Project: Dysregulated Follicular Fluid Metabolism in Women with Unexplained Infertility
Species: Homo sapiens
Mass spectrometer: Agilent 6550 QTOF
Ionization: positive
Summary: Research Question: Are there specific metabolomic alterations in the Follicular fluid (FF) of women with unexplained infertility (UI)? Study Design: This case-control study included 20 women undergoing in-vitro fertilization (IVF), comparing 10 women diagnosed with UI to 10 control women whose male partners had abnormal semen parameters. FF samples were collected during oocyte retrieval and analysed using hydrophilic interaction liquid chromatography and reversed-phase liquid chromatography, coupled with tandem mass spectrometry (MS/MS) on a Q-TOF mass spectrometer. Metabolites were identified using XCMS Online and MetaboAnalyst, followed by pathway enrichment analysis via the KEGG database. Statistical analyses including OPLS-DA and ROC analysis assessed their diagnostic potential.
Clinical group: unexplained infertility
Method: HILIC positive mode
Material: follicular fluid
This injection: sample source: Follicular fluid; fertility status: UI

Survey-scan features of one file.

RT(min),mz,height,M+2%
8.03,294.1113,1.8e4,-
8.03,312.1272,1.7e4,-
8.03,286.1011,1.7e4,-
8.03,331.0588,1.2e4,-
8.03,442.1892,1.1e4,-
8.03,315.0852,1.0e4,-
8.03,412.1779,5.4e3,-
8.03,311.1009,4.7e3,-
8.03,457.2006,3.8e3,-
8.03,540.2874,2.7e3,-
8.03,481.3110,2.4e3,-
8.03,270.1900,2.4e3,-
8.08,306.1176,1.7e4,-
8.08,311.1351,1.1e4,-
8.08,202.1071,6.8e3,-
8.08,619.1661,4.9e3,-
8.08,254.1077,4.1e3,-
8.08,325.1908,3.6e3,-
8.08,467.2661,3.6e3,-
8.14,308.1375,1.8e4,-
8.14,675.1694,1.7e4,-
8.14,659.1954,1.7e4,-
8.14,158.0436,1.5e4,-
8.14,398.1629,1.3e4,-
8.14,654.2399,1.1e4,-
8.14,424.2542,7.4e3,-
8.14,381.2128,6.3e3,-
8.14,184.0986,5.1e3,-
8.14,253.1462,4.3e3,-
8.14,347.1410,4.1e3,-
8.14,363.1732,3.8e3,-
8.14,467.2948,3.2e3,-
8.14,479.2951,3.1e3,-
8.14,198.0766,2.6e3,-
8.14,696.4038,2.5e3,-
8.22,280.1021,1.9e4,-
8.22,529.1654,1.1e4,-
8.22,282.1506,9.9e3,-
8.22,262.0883,6.5e3,-
8.22,486.2132,5.9e3,-
8.22,299.1786,5.5e3,-
8.22,302.0853,5.1e3,-
8.22,298.0946,4.5e3,-
8.22,631.1994,4.2e3,-
8.22,547.2860,3.6e3,-
8.22,485.2874,3.4e3,-
8.22,367.1993,3.2e3,-
8.22,316.2060,2.7e3,-
8.22,158.1179,2.4e3,-
8.27,295.1229,1.7e4,-
8.27,250.0898,1.4e4,-
8.27,259.0910,1.3e4,-
8.27,339.1755,1.2e4,-
8.27,277.0999,1.0e4,-
8.27,779.2158,9.2e3,-
8.27,268.1026,8.0e3,-
8.27,758.2867,7.9e3,-
8.27,763.2411,7.5e3,-
8.27,340.1223,5.9e3,-
8.27,154.0487,4.9e3,-
8.27,232.0798,4.6e3,-
8.27,455.2677,3.2e3,-
8.27,579.2086,2.7e3,-
8.27,371.2163,2.7e3,-
8.27,245.1135,2.3e3,-
8.34,323.1611,1.8e4,-
8.34,414.1579,1.1e4,-
8.34,244.0624,1.1e4,-
8.34,565.5619,4.6e3,-
8.34,234.1313,4.4e3,-
8.34,271.0626,3.7e3,-
8.34,508.2796,3.6e3,-
8.34,113.0696,3.5e3,-
8.34,491.2934,2.9e3,-
8.34,474.2349,2.8e3,-
8.34,567.2774,2.6e3,-
8.34,481.2764,2.4e3,-
8.40,310.1496,1.7e4,-
8.40,300.1531,1.2e4,-
8.40,310.0949,1.2e4,-
8.40,410.1631,8.2e3,-
8.40,791.2362,6.7e3,-
8.40,292.1358,6.3e3,-
8.40,807.2113,6.1e3,-
8.40,499.2107,3.9e3,-
8.40,444.1684,3.3e3,-
8.46,420.1244,1.3e4,-
8.46,653.3380,1.3e4,-
8.46,537.5306,5.9e3,-
8.46,441.1829,5.8e3,-
8.46,295.1633,4.6e3,-
8.46,461.1397,4.4e3,-
8.46,152.0550,3.0e3,-
8.52,285.1293,6.3e3,-
8.52,519.2906,3.9e3,-
8.52,302.3029,3.7e3,-
8.52,194.0800,3.5e3,-
8.52,490.2682,3.3e3,-
8.52,506.2671,2.5e3,-
8.60,153.0643,1.7e4,-
8.60,663.4480,1.1e4,-
8.60,816.2904,4.1e3,-
8.60,837.2205,3.7e3,-
8.60,290.2665,3.7e3,-
8.60,231.0959,3.4e3,-
8.60,551.3202,2.9e3,-
8.60,346.1747,2.9e3,-
8.60,334.1405,2.4e3,-
8.60,510.3087,2.3e3,-
8.66,428.2006,1.3e4,-
8.66,375.1234,1.0e4,-
8.66,447.1810,4.6e3,-
8.66,463.1550,4.5e3,-
8.66,299.1457,3.7e3,-
8.66,445.1666,3.5e3,-
8.73,245.0634,1.5e4,-
8.73,196.0955,1.3e4,-
8.73,590.2244,1.2e4,-
8.73,391.0974,1.1e4,-
8.73,298.1126,8.7e3,-
8.73,610.2790,8.6e3,-
8.73,862.2726,7.6e3,-
8.73,370.1698,6.4e3,-
8.73,308.0968,5.6e3,-
8.73,479.2839,2.9e3,-
8.73,202.1783,2.6e3,-
8.79,459.1816,3.0e3,-
8.79,282.1894,2.6e3,-
8.79,520.3250,2.4e3,-
8.87,320.0948,1.1e4,-
8.87,406.1106,6.9e3,-
8.87,236.0918,5.5e3,-
8.87,345.1307,4.8e3,-
8.87,318.1353,3.8e3,-
8.87,323.1678,3.5e3,-
8.87,552.3481,2.7e3,-
8.87,417.2128,2.7e3,-
8.87,357.1636,2.7e3,-
8.92,269.1219,1.6e4,-
8.92,187.0698,1.2e4,-
8.92,274.0895,1.2e4,-
8.92,190.1055,6.0e3,-
8.92,552.3369,2.9e3,-
8.92,377.0015,2.7e3,-
8.92,220.1525,2.5e3,-
9.00,411.1046,6.4e3,-
9.00,635.3392,5.2e3,-
9.00,124.0849,4.2e3,-
9.00,312.1749,3.4e3,-
9.05,228.0860,1.4e4,-
9.05,286.0878,1.3e4,-
9.05,158.0553,1.1e4,-
9.05,210.1108,9.1e3,-
9.05,302.0618,8.3e3,-
9.05,310.1615,6.5e3,-
9.05,365.2176,4.2e3,-
9.05,373.1441,4.0e3,-
9.05,307.1286,3.2e3,-
9.05,403.1423,3.0e3,-
9.13,247.1309,1.7e4,-
9.13,180.0642,1.4e4,-
9.13,154.0597,1.2e4,-
9.13,427.1944,1.0e4,-
9.13,229.1187,6.2e3,-
9.13,115.0524,5.3e3,-
9.13,187.1099,5.0e3,-
9.13,217.1192,4.7e3,-
9.13,445.2044,4.6e3,-
9.13,531.4029,4.6e3,-
9.13,279.0875,4.0e3,-
9.13,175.0745,3.9e3,-
9.13,145.1002,3.7e3,-
9.13,496.1774,3.6e3,-
9.13,329.1651,3.2e3,-
9.13,347.1783,3.2e3,-
9.13,141.0658,3.0e3,-
9.13,238.0687,2.9e3,-
9.13,516.4189,2.6e3,-
9.18,365.1891,1.3e4,-
9.18,435.1243,8.4e3,-
9.18,417.1760,5.6e3,-
9.18,379.1597,3.6e3,-
9.18,522.2593,3.2e3,-
9.18,268.1705,3.0e3,-
9.18,275.2750,2.8e3,-
9.25,216.0678,1.7e4,-
9.25,290.0438,8.0e3,-
9.25,503.3388,7.2e3,-
9.25,589.2935,4.5e3,-
9.25,500.2087,4.0e3,-
9.25,617.3239,3.9e3,-
9.25,339.3422,3.2e3,-
9.25,618.3258,2.8e3,-
9.33,274.0703,1.7e4,-
9.33,260.0924,1.2e4,-
9.33,108.0465,8.7e3,-
9.33,198.0570,8.0e3,-
9.33,470.0923,6.8e3,-
9.33,153.0691,6.4e3,-
9.33,225.0820,2.8e3,-
9.38,317.1169,1.5e4,-
9.38,432.1494,1.4e4,-
9.38,518.1680,1.1e4,-
9.38,419.1495,1.1e4,-
9.38,515.3166,8.6e3,-
9.38,543.3475,7.1e3,-
9.38,601.3503,5.3e3,-
9.38,431.1528,4.1e3,-
9.38,596.3943,3.5e3,-
9.38,261.0911,3.4e3,-
9.38,405.1018,3.3e3,-
9.44,360.0956,1.3e4,-
9.44,222.0843,1.1e4,-
9.44,318.1285,8.8e3,-
9.44,127.0487,7.8e3,-
9.44,340.1221,6.8e3,-
9.44,178.0957,5.5e3,-
9.44,457.2133,5.1e3,-
9.44,267.1277,4.9e3,-
9.44,327.1662,4.4e3,-
9.44,423.1082,4.3e3,-
9.44,231.1372,4.2e3,-
9.44,419.3118,3.0e3,-
9.44,341.1334,2.9e3,-
9.44,503.1855,2.7e3,-
9.44,481.2483,2.7e3,-
9.44,203.0508,2.5e3,-
9.52,200.0903,1.5e4,-
9.52,315.0855,8.2e3,-
9.52,258.0970,8.1e3,-
9.52,155.1048,8.1e3,-
9.52,134.0262,6.1e3,-
9.52,379.1022,5.3e3,-
9.52,331.0595,5.3e3,-
9.52,111.0097,4.2e3,-
9.52,303.0479,4.2e3,-
9.52,324.1267,3.6e3,-
9.52,315.1521,3.4e3,-
9.52,200.0727,3.4e3,-
9.52,232.0785,3.2e3,-
9.52,313.0359,3.2e3,-
9.52,184.1056,3.1e3,-
9.52,287.1031,2.9e3,-
9.52,202.0700,2.8e3,-
9.52,355.2811,2.7e3,-
9.57,359.3125,1.7e4,-
9.57,151.0403,1.7e4,-
9.57,331.2815,1.3e4,-
9.57,338.3390,1.1e4,-
9.57,163.0409,9.0e3,-
9.57,353.2630,7.3e3,-
9.57,126.0540,6.5e3,-
9.57,162.0725,6.1e3,-
9.57,217.0864,5.3e3,-
9.57,376.3390,5.3e3,-
9.57,152.0547,4.9e3,-
9.57,113.0041,4.6e3,-
9.57,206.0997,4.5e3,-
9.57,145.0302,4.1e3,-
9.57,397.2675,4.0e3,-
9.57,293.0615,3.2e3,-
9.57,257.1012,2.7e3,-
9.57,193.0516,2.7e3,-
9.63,259.1120,1.6e4,-
9.63,208.0699,1.6e4,-
9.63,161.0597,1.3e4,-
9.63,147.0452,1.2e4,-
9.63,133.0302,1.2e4,-
9.63,119.0147,1.0e4,-
9.63,205.0689,9.4e3,-
9.63,246.1315,8.9e3,-
9.63,381.2945,8.4e3,-
9.63,250.0858,7.4e3,-
9.63,280.0804,6.8e3,-
9.63,115.0197,6.3e3,-
9.63,479.1677,6.3e3,-
9.63,104.0155,6.2e3,-
9.63,219.0842,6.0e3,-
9.63,219.1198,5.4e3,-
9.63,103.0200,4.9e3,-
9.63,104.9990,4.8e3,-
9.63,165.0895,4.6e3,-
9.63,212.0547,4.4e3,-
9.63,129.0357,4.3e3,-
9.63,105.0688,4.1e3,-
9.63,150.0264,3.8e3,-
9.63,329.1561,2.8e3,-
9.63,187.0743,2.8e3,-
9.63,113.0691,2.5e3,-
9.71,261.0420,1.4e4,-
9.71,326.1089,1.3e4,-
9.71,395.1985,1.0e4,-
9.71,141.0353,5.8e3,-
9.71,192.0746,4.4e3,-
9.71,215.1009,3.6e3,-
9.71,441.1864,3.4e3,-
9.71,361.1491,3.1e3,-
9.71,308.0951,3.0e3,-
9.71,138.0561,2.7e3,-
9.71,158.0593,2.7e3,-
9.71,145.0475,2.7e3,-
9.76,638.2391,1.5e4,-
9.76,476.1881,1.1e4,-
9.76,214.0987,1.0e4,-
9.76,210.0754,6.9e3,-
9.76,323.1630,5.7e3,-
9.76,237.0232,5.3e3,-
9.76,333.1659,4.5e3,-
9.76,171.0098,3.6e3,-
9.76,233.1192,3.4e3,-
9.76,149.0590,2.9e3,-
9.76,194.0809,2.4e3,-
9.81,428.1733,1.2e4,-
9.81,140.0333,7.3e3,-
9.81,371.1633,3.2e3,-
9.81,132.9711,3.2e3,-
9.81,225.1316,2.5e3,-
9.89,312.1780,1.4e4,-
9.89,454.1187,1.4e4,-
9.89,331.1354,9.3e3,-
9.89,347.1091,6.0e3,-
9.89,573.3190,5.9e3,-
9.89,402.2090,5.7e3,-
9.89,675.1715,4.4e3,-
9.89,463.1016,3.3e3,-
9.89,107.0486,3.0e3,-
9.89,392.1218,3.0e3,-
9.89,349.1102,2.9e3,-
9.94,346.1402,1.7e4,-
9.94,442.1682,1.1e4,-
9.94,130.0851,8.2e3,-
9.94,246.0775,7.1e3,-
9.94,222.0784,6.5e3,-
9.94,443.1970,6.1e3,-
9.94,245.1107,5.1e3,-
9.94,281.0299,4.5e3,-
9.94,391.2807,3.8e3,-
9.94,356.1629,3.6e3,-
9.94,206.0657,2.7e3,-
10.00,156.0649,1.3e4,-
10.00,244.0796,7.1e3,-
10.00,357.1222,7.1e3,-
10.00,332.1568,4.8e3,-
10.00,179.0359,4.1e3,-
10.00,301.1196,3.7e3,-
10.00,113.0222,3.2e3,-
10.00,339.1108,2.9e3,-
10.00,102.0537,2.9e3,-
10.00,320.0955,2.7e3,-
10.00,167.0340,2.7e3,-
10.08,291.1270,5.3e3,-
10.08,239.1028,5.2e3,-
10.08,537.1380,3.1e3,-
10.08,163.0741,3.0e3,-
10.08,346.1755,2.9e3,-
10.08,376.1863,2.5e3,-
10.13,217.1165,1.1e4,-
10.13,253.1164,8.5e3,-
10.13,255.0509,5.8e3,-
10.13,343.1150,5.7e3,-
10.13,112.0748,4.2e3,-
10.13,300.1067,3.9e3,-
10.13,157.0953,3.4e3,-
10.13,378.1638,2.4e3,-
10.13,415.1635,2.4e3,-
10.20,355.1149,1.4e4,-
10.20,422.2098,8.2e3,-
10.20,302.0846,7.5e3,-
10.20,241.1225,7.2e3,-
10.20,257.0614,6.7e3,-
10.20,281.1100,5.9e3,-
10.20,323.0928,5.8e3,-
10.20,325.1021,5.6e3,-
10.20,300.1520,5.3e3,-
10.20,321.0879,5.1e3,-
10.20,201.0524,4.9e3,-
10.20,382.1975,4.7e3,-
10.20,284.0742,4.4e3,-
10.20,278.0436,4.4e3,-
10.20,363.1728,3.4e3,-
10.20,219.0639,3.4e3,-
10.20,199.0809,3.2e3,-
10.20,133.0632,3.2e3,-
10.20,154.0495,3.2e3,-
10.27,381.1840,1.5e4,-
10.27,196.0958,7.0e3,-
10.27,258.0969,5.4e3,-
10.27,230.1011,5.2e3,-
10.27,129.1006,5.1e3,-
10.27,342.0771,4.8e3,-
10.27,327.1664,4.4e3,-
10.27,431.1896,4.3e3,-
10.27,379.0610,3.8e3,-
10.27,232.1155,3.4e3,-
10.27,298.0900,3.1e3,-
10.27,169.1430,2.7e3,-
10.33,325.1401,4.1e3,-
10.33,265.0640,3.5e3,-
10.33,305.0819,3.5e3,-
10.40,349.0804,7.8e3,-
